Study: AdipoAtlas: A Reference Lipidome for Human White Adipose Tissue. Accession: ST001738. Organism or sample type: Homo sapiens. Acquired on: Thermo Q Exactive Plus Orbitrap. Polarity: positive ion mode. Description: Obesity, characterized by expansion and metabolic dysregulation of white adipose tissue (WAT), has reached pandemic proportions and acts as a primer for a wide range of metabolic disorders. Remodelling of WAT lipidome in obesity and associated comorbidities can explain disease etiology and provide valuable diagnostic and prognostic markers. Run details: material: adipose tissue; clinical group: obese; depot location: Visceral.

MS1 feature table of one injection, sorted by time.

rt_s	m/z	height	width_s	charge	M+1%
565	439.609	1.9e5	21	-	-
566	159.970	1.6e6	3	-	-
566	153.114	2.0e5	5	-	-
568	171.149	5.4e5	11	-	-
568	165.051	2.1e6	27	-	-
568	199.039	1.0e6	3	-	-
568	180.979	1.0e6	5	-	-
568	260.186	4.2e5	6	1	19
569	606.370	7.7e5	24	2	61
569	159.970	1.7e6	5	-	-
569	170.027	1.9e5	7	-	-
571	165.051	1.9e6	4	-	-
572	212.074	1.4e6	5	-	-
572	175.985	1.2e6	4	-	-
572	199.039	9.1e5	9	-	-
573	180.979	9.6e5	3	-	-
573	217.089	4.3e5	109	-	-
573	158.154	5.9e5	3	-	-
573	153.114	2.5e5	5	-	-
573	594.378	2.1e5	32	1	33
574	162.969	4.5e5	56	-	-
574	180.979	1.0e6	5	-	-
574	193.986	4.1e5	104	-	-
575	175.985	1.2e6	2	-	-
577	651.399	4.5e5	47	-	-
578	159.970	1.7e6	12	-	-
578	158.013	1.6e6	15	-	-
578	212.074	1.4e6	3	-	-
578	175.985	1.2e6	3	-	-
578	170.027	1.9e5	13	-	-
579	199.189	8.6e5	3	-	-
579	158.154	6.0e5	8	-	-
580	175.985	1.2e6	3	-	-
581	212.074	1.3e6	3	-	-
582	534.313	1.3e6	6	1	26
582	171.149	5.4e5	59	-	-
583	177.981	5.2e5	34	-	-
583	618.334	3.0e5	13	-	-
583	212.074	1.5e6	6	-	-
583	241.204	5.4e5	10	-	-
